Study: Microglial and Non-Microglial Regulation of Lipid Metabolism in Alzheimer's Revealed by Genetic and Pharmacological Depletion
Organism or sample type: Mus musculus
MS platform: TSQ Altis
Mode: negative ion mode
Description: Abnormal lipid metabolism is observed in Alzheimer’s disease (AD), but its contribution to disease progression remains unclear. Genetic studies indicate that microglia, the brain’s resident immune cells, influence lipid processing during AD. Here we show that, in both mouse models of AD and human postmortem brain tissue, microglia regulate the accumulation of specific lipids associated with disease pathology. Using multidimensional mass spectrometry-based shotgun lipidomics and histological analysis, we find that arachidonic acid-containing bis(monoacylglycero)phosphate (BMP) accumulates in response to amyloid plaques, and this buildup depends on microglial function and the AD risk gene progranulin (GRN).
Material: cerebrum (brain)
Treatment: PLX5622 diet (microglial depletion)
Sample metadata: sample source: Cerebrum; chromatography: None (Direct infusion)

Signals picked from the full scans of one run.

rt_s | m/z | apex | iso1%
2 | 966.9 | 3.3e4 | -
2 | 871.9 | 1.2e4 | -
2 | 733.7 | 1.2e4 | -
2 | 757.1 | 1.1e4 | -
3 | 683.0 | 1.6e4 | -
3 | 671.1 | 1.3e4 | -
3 | 786.0 | 1.2e4 | -
4 | 717.0 | 1.8e4 | -
4 | 949.0 | 1.5e4 | -
4 | 682.1 | 1.1e4 | -
5 | 947.6 | 2.7e4 | 50
5 | 979.7 | 2.7e4 | -
5 | 978.6 | 2.3e4 | -
5 | 868.9 | 2.1e4 | -
5 | 920.6 | 1.9e4 | -
5 | 725.4 | 1.8e4 | -
5 | 867.9 | 1.7e4 | -
5 | 914.8 | 1.4e4 | -
5 | 965.8 | 1.4e4 | -
5 | 644.3 | 1.1e4 | -
6 | 619.1 | 2.8e4 | -
6 | 820.8 | 2.4e4 | -
6 | 915.5 | 2.2e4 | -
6 | 777.4 | 2.1e4 | -
6 | 925.8 | 2.0e4 | -
6 | 766.0 | 2.0e4 | -
6 | 701.7 | 1.9e4 | -
6 | 842.0 | 1.9e4 | -
6 | 698.3 | 1.8e4 | -
6 | 754.7 | 1.8e4 | -
6 | 612.2 | 1.8e4 | -
6 | 618.3 | 1.6e4 | -
6 | 648.1 | 1.5e4 | -
6 | 616.0 | 1.4e4 | -
6 | 961.3 | 1.3e4 | -
6 | 734.4 | 1.3e4 | -
6 | 900.8 | 1.3e4 | -
6 | 877.8 | 1.1e4 | -
6 | 856.2 | 9.9e3 | -
6 | 970.2 | 9.7e3 | -
6 | 741.9 | 8.9e3 | -
6 | 894.7 | 2.4e4 | -
6 | 889.4 | 2.1e4 | -
6 | 857.1 | 2.1e4 | -
6 | 976.2 | 1.9e4 | 93
6 | 615.0 | 1.8e4 | -
6 | 797.9 | 1.8e4 | -
6 | 967.6 | 1.6e4 | -
6 | 702.5 | 1.6e4 | -
6 | 853.0 | 9.7e3 | -
6 | 661.4 | 8.2e3 | -
7 | 719.7 | 2.6e4 | -
7 | 958.2 | 2.1e4 | -
7 | 737.9 | 2.0e4 | -
7 | 900.2 | 1.9e4 | -
7 | 911.3 | 1.7e4 | -
7 | 780.2 | 1.6e4 | -
7 | 956.3 | 1.4e4 | -
7 | 760.1 | 1.3e4 | -
7 | 601.8 | 9.5e3 | -
8 | 840.4 | 4.0e4 | -
8 | 658.8 | 2.6e4 | -
8 | 631.2 | 2.2e4 | -
8 | 951.1 | 2.1e4 | -
8 | 849.5 | 2.0e4 | -
8 | 768.2 | 2.0e4 | -
8 | 938.6 | 1.9e4 | -
8 | 665.0 | 1.8e4 | -
8 | 785.8 | 1.7e4 | -
8 | 642.2 | 1.7e4 | -
8 | 984.4 | 1.6e4 | -
8 | 811.1 | 1.6e4 | -
8 | 700.4 | 1.3e4 | -
8 | 922.2 | 9.5e3 | -
9 | 622.3 | 4.9e4 | -
9 | 767.6 | 2.4e4 | -
9 | 804.4 | 2.0e4 | -
9 | 899.5 | 2.0e4 | -
9 | 975.1 | 2.0e4 | -
9 | 941.1 | 1.6e4 | -
9 | 726.8 | 1.6e4 | -
9 | 638.0 | 1.1e4 | -
9 | 802.0 | 1.0e4 | -
9 | 656.9 | 9.0e3 | -
10 | 673.3 | 2.3e4 | -
10 | 601.1 | 2.1e4 | -
10 | 700.8 | 2.1e4 | -
10 | 742.8 | 2.0e4 | -
10 | 718.0 | 1.5e4 | -
10 | 873.0 | 1.4e4 | -
10 | 628.0 | 9.4e3 | -
10 | 709.0 | 4.3e4 | -
10 | 852.4 | 2.2e4 | -
10 | 624.2 | 1.9e4 | -
10 | 873.8 | 1.7e4 | -
10 | 902.2 | 1.7e4 | -
10 | 857.9 | 1.6e4 | -
10 | 632.1 | 1.5e4 | -
10 | 799.3 | 1.5e4 | -
11 | 746.4 | 3.0e4 | -
11 | 964.7 | 2.4e4 | -
11 | 809.1 | 2.4e4 | -
11 | 741.1 | 1.9e4 | -
11 | 801.1 | 1.8e4 | -
11 | 977.8 | 1.6e4 | -
11 | 662.8 | 1.1e4 | -
12 | 845.4 | 2.8e4 | -
12 | 997.4 | 2.1e4 | -
12 | 669.2 | 2.0e4 | -
12 | 819.1 | 1.8e4 | -
12 | 843.7 | 1.7e4 | -
12 | 868.3 | 1.6e4 | -
12 | 689.8 | 1.6e4 | -
12 | 955.6 | 1.5e4 | -
12 | 725.0 | 1.1e4 | -
13 | 917.1 | 3.2e4 | -
13 | 892.3 | 2.5e4 | -
13 | 897.0 | 2.3e4 | -
13 | 859.1 | 2.2e4 | -
13 | 976.4 | 2.1e4 | -
13 | 823.4 | 1.5e4 | -
13 | 655.0 | 1.5e4 | -
13 | 756.9 | 1.2e4 | -
14 | 727.3 | 3.2e4 | -
14 | 908.2 | 3.0e4 | -
14 | 817.2 | 2.6e4 | -
14 | 752.3 | 2.3e4 | -
14 | 963.3 | 2.2e4 | -
14 | 911.3 | 2.2e4 | -
14 | 703.0 | 2.2e4 | -
14 | 925.2 | 3.6e4 | -
14 | 955.0 | 3.4e4 | -
14 | 960.7 | 2.2e4 | -
14 | 998.4 | 2.1e4 | -
14 | 867.3 | 1.8e4 | -
15 | 805.4 | 3.7e4 | -
15 | 914.4 | 3.1e4 | -
15 | 935.4 | 2.1e4 | -
16 | 810.6 | 1.0e5 | -
16 | 812.2 | 4.9e4 | -
16 | 942.3 | 4.0e4 | -
16 | 966.7 | 3.2e4 | 78
16 | 902.5 | 3.0e4 | 75
16 | 643.1 | 2.9e4 | -
16 | 718.3 | 2.7e4 | -
16 | 927.9 | 2.6e4 | -
16 | 938.1 | 2.5e4 | -
16 | 926.9 | 2.5e4 | -
16 | 940.4 | 2.5e4 | -
16 | 692.1 | 2.4e4 | -
16 | 630.7 | 2.1e4 | -
16 | 974.3 | 1.4e4 | -
17 | 876.7 | 4.2e4 | -
17 | 931.3 | 4.0e4 | -
17 | 803.5 | 3.8e4 | -
17 | 869.3 | 3.7e4 | -
17 | 909.2 | 3.3e4 | -
17 | 913.7 | 3.3e4 | -
17 | 958.9 | 3.0e4 | 79
17 | 875.4 | 2.9e4 | -
17 | 608.0 | 2.1e4 | -
17 | 634.0 | 1.7e4 | -
17 | 900.0 | 1.6e4 | -
18 | 781.4 | 4.5e4 | -
18 | 782.6 | 4.4e4 | -
18 | 873.5 | 3.7e4 | -
18 | 935.7 | 3.6e4 | 80
18 | 912.6 | 3.1e4 | -
18 | 923.6 | 3.1e4 | -
18 | 997.8 | 2.7e4 | -
18 | 956.5 | 2.7e4 | -
18 | 996.3 | 2.6e4 | -
18 | 933.6 | 2.5e4 | -
18 | 993.0 | 1.8e4 | -
18 | 851.5 | 4.2e4 | -
18 | 898.5 | 4.1e4 | -
18 | 852.8 | 3.8e4 | -
18 | 881.2 | 3.0e4 | -
18 | 964.4 | 2.9e4 | -
18 | 938.4 | 2.7e4 | -
18 | 999.5 | 2.3e4 | -
18 | 986.0 | 2.2e4 | -
18 | 603.2 | 2.1e4 | -
18 | 900.9 | 1.9e4 | -
18 | 618.2 | 1.8e4 | -
19 | 968.7 | 3.8e4 | 75
19 | 695.4 | 3.5e4 | -
19 | 913.4 | 3.0e4 | -
19 | 986.6 | 2.9e4 | -
19 | 994.4 | 2.8e4 | -
19 | 934.7 | 2.6e4 | -
20 | 829.6 | 3.5e4 | -
20 | 901.7 | 2.3e4 | -
21 | 907.7 | 5.7e4 | -
21 | 943.9 | 4.0e4 | 85
21 | 939.1 | 4.0e4 | -
21 | 946.7 | 3.6e4 | -
21 | 992.5 | 3.2e4 | -
21 | 973.2 | 2.8e4 | -
21 | 959.3 | 2.8e4 | -
21 | 676.3 | 2.7e4 | -
21 | 954.7 | 2.5e4 | -
22 | 816.9 | 6.9e4 | -
22 | 683.4 | 5.6e4 | -
22 | 783.9 | 5.5e4 | -
22 | 861.4 | 5.1e4 | -
22 | 919.6 | 4.9e4 | 56
22 | 827.5 | 4.9e4 | -
22 | 897.5 | 4.3e4 | -
22 | 947.5 | 3.6e4 | -
22 | 874.1 | 3.6e4 | -
22 | 970.4 | 3.5e4 | -
22 | 630.4 | 3.1e4 | -
22 | 894.2 | 2.8e4 | -
22 | 666.8 | 2.2e4 | -
22 | 605.5 | 2.0e4 | -
22 | 825.6 | 8.0e4 | -
22 | 918.5 | 3.6e4 | -
22 | 981.3 | 3.4e4 | -
22 | 854.6 | 3.3e4 | -
22 | 697.3 | 3.3e4 | -
22 | 950.7 | 3.2e4 | -
22 | 660.4 | 3.1e4 | -
22 | 624.5 | 3.1e4 | -
22 | 969.2 | 2.9e4 | -
22 | 968.3 | 2.1e4 | -
23 | 878.7 | 7.7e4 | -
23 | 899.5 | 4.4e4 | -
23 | 909.6 | 3.9e4 | -
23 | 913.6 | 3.4e4 | -
23 | 970.7 | 3.0e4 | 98
23 | 873.3 | 2.5e4 | -
23 | 965.5 | 2.2e4 | -
23 | 975.8 | 1.9e4 | -
24 | 602.3 | 4.7e4 | -
24 | 782.9 | 4.6e4 | -
24 | 979.5 | 3.8e4 | -
24 | 895.9 | 3.7e4 | -
24 | 924.5 | 3.5e4 | -
24 | 657.1 | 2.8e4 | -
24 | 926.1 | 2.7e4 | -
25 | 852.4 | 4.3e4 | -
25 | 829.3 | 3.7e4 | -
25 | 933.0 | 3.7e4 | 49
25 | 923.4 | 3.1e4 | -
25 | 956.9 | 3.1e4 | -
25 | 987.9 | 2.8e4 | -
25 | 961.0 | 2.7e4 | -
25 | 969.7 | 2.5e4 | -
25 | 648.1 | 2.3e4 | -
26 | 803.5 | 5.3e4 | -
26 | 714.7 | 4.4e4 | -
26 | 676.7 | 3.8e4 | -
26 | 713.4 | 3.8e4 | -
26 | 996.7 | 3.7e4 | -
26 | 823.2 | 3.5e4 | -
26 | 974.8 | 3.2e4 | -
26 | 901.6 | 3.1e4 | -
26 | 949.1 | 2.8e4 | -
26 | 737.3 | 5.7e4 | -
26 | 898.9 | 4.3e4 | -
26 | 880.6 | 4.1e4 | -
26 | 650.4 | 3.6e4 | -
26 | 963.5 | 3.6e4 | -
26 | 937.6 | 3.0e4 | -
26 | 621.6 | 1.6e4 | -
27 | 904.5 | 5.8e4 | 72
27 | 994.7 | 3.1e4 | -
27 | 940.6 | 2.9e4 | -
27 | 706.9 | 2.7e4 | -
27 | 935.2 | 2.5e4 | -
28 | 610.5 | 3.5e4 | -
28 | 912.9 | 3.0e4 | -
28 | 664.9 | 2.3e4 | -
28 | 635.0 | 2.2e4 | -
29 | 714.4 | 5.4e4 | -
29 | 819.6 | 4.8e4 | -
29 | 829.8 | 4.5e4 | -
29 | 669.4 | 4.4e4 | -
29 | 959.7 | 3.2e4 | -
29 | 876.9 | 3.1e4 | -
29 | 707.4 | 3.0e4 | -
29 | 942.3 | 2.7e4 | -
29 | 928.4 | 2.4e4 | -
29 | 882.1 | 2.3e4 | -
29 | 976.8 | 2.0e4 | -
30 | 720.5 | 6.7e4 | -
30 | 952.7 | 4.6e4 | -
30 | 609.4 | 3.8e4 | -
30 | 674.1 | 3.7e4 | -
30 | 719.7 | 3.5e4 | -
30 | 939.4 | 3.4e4 | -
30 | 920.9 | 3.4e4 | -
30 | 932.2 | 3.2e4 | -
30 | 998.7 | 2.9e4 | -
30 | 682.5 | 2.6e4 | -
30 | 936.1 | 2.6e4 | -
30 | 964.9 | 2.4e4 | -
30 | 663.8 | 1.7e4 | -
31 | 993.0 | 3.8e4 | -
31 | 949.7 | 2.9e4 | -
31 | 976.2 | 2.4e4 | -
31 | 930.0 | 2.2e4 | -
31 | 636.8 | 2.2e4 | -
31 | 881.6 | 5.9e4 | -
31 | 814.5 | 4.9e4 | -
31 | 648.9 | 2.9e4 | -
31 | 695.7 | 2.7e4 | -
31 | 964.1 | 2.1e4 | -
32 | 615.5 | 4.7e4 | 50
32 | 951.6 | 4.1e4 | -
32 | 938.7 | 3.9e4 | -
32 | 859.1 | 3.4e4 | -
32 | 645.1 | 3.1e4 | -
32 | 712.3 | 2.9e4 | -
32 | 950.1 | 2.3e4 | -
32 | 953.1 | 1.8e4 | -
33 | 904.8 | 4.1e4 | -
33 | 691.6 | 4.0e4 | -
33 | 929.0 | 3.7e4 | -
33 | 971.6 | 3.7e4 | -
33 | 614.4 | 3.5e4 | -
33 | 958.8 | 2.7e4 | -
33 | 997.8 | 2.6e4 | -
33 | 629.0 | 2.2e4 | -
34 | 831.6 | 5.6e4 | -
34 | 644.5 | 4.8e4 | -
34 | 692.5 | 4.6e4 | -
34 | 944.5 | 4.3e4 | -
34 | 851.0 | 3.6e4 | -
34 | 979.0 | 3.3e4 | -
34 | 667.4 | 3.3e4 | -
34 | 974.3 | 3.1e4 | -
34 | 624.1 | 1.9e4 | -
35 | 867.6 | 6.9e4 | -
35 | 800.6 | 6.7e4 | -
35 | 676.4 | 3.7e4 | -
35 | 968.4 | 3.7e4 | -
35 | 995.3 | 3.6e4 | -
35 | 900.4 | 3.5e4 | -
35 | 912.0 | 2.8e4 | -
35 | 877.9 | 2.8e4 | -
35 | 956.5 | 2.2e4 | -
35 | 725.7 | 9.4e4 | -
35 | 821.5 | 6.8e4 | -
35 | 913.7 | 4.5e4 | -
35 | 953.6 | 4.0e4 | -
35 | 862.0 | 3.6e4 | -
35 | 981.6 | 3.5e4 | -
35 | 922.0 | 2.1e4 | -
36 | 964.6 | 3.3e4 | -
36 | 998.9 | 2.7e4 | -
37 | 713.4 | 4.5e4 | -
37 | 941.7 | 3.9e4 | -
37 | 983.2 | 3.5e4 | 80
37 | 670.9 | 2.7e4 | -
38 | 843.5 | 5.9e4 | -
38 | 946.4 | 4.2e4 | -
38 | 895.0 | 3.9e4 | -
38 | 706.4 | 3.7e4 | -
38 | 931.5 | 3.3e4 | -
38 | 962.6 | 3.2e4 | -
39 | 675.1 | 4.3e4 | -
39 | 831.0 | 4.2e4 | -
39 | 732.0 | 3.7e4 | -
39 | 668.5 | 3.2e4 | -
39 | 939.6 | 2.4e4 | -
39 | 785.0 | 5.6e4 | -
39 | 905.0 | 5.1e4 | -
39 | 986.8 | 3.6e4 | -
39 | 736.0 | 3.5e4 | -
40 | 879.6 | 5.7e4 | -
40 | 953.0 | 3.6e4 | -
40 | 898.0 | 3.2e4 | -
40 | 924.8 | 3.0e4 | -
40 | 947.4 | 2.9e4 | -
40 | 956.7 | 2.7e4 | -
40 | 982.0 | 2.7e4 | -
40 | 652.7 | 2.6e4 | -
40 | 929.3 | 2.6e4 | -
41 | 958.5 | 4.0e4 | -
41 | 972.5 | 3.1e4 | -
41 | 919.9 | 3.1e4 | -
41 | 946.9 | 2.7e4 | -
41 | 926.8 | 2.7e4 | -
42 | 705.5 | 5.1e4 | -
42 | 973.6 | 4.3e4 | -
42 | 910.6 | 4.0e4 | -
42 | 920.6 | 3.6e4 | -
42 | 738.0 | 3.4e4 | -
42 | 997.4 | 3.1e4 | -
42 | 948.9 | 3.0e4 | -
43 | 803.3 | 3.3e4 | -
43 | 930.6 | 3.2e4 | -
43 | 896.6 | 4.0e4 | -
43 | 971.1 | 3.3e4 | -
43 | 977.1 | 3.3e4 | -
43 | 951.4 | 3.1e4 | -
43 | 960.2 | 2.6e4 | -
44 | 935.5 | 3.2e4 | -
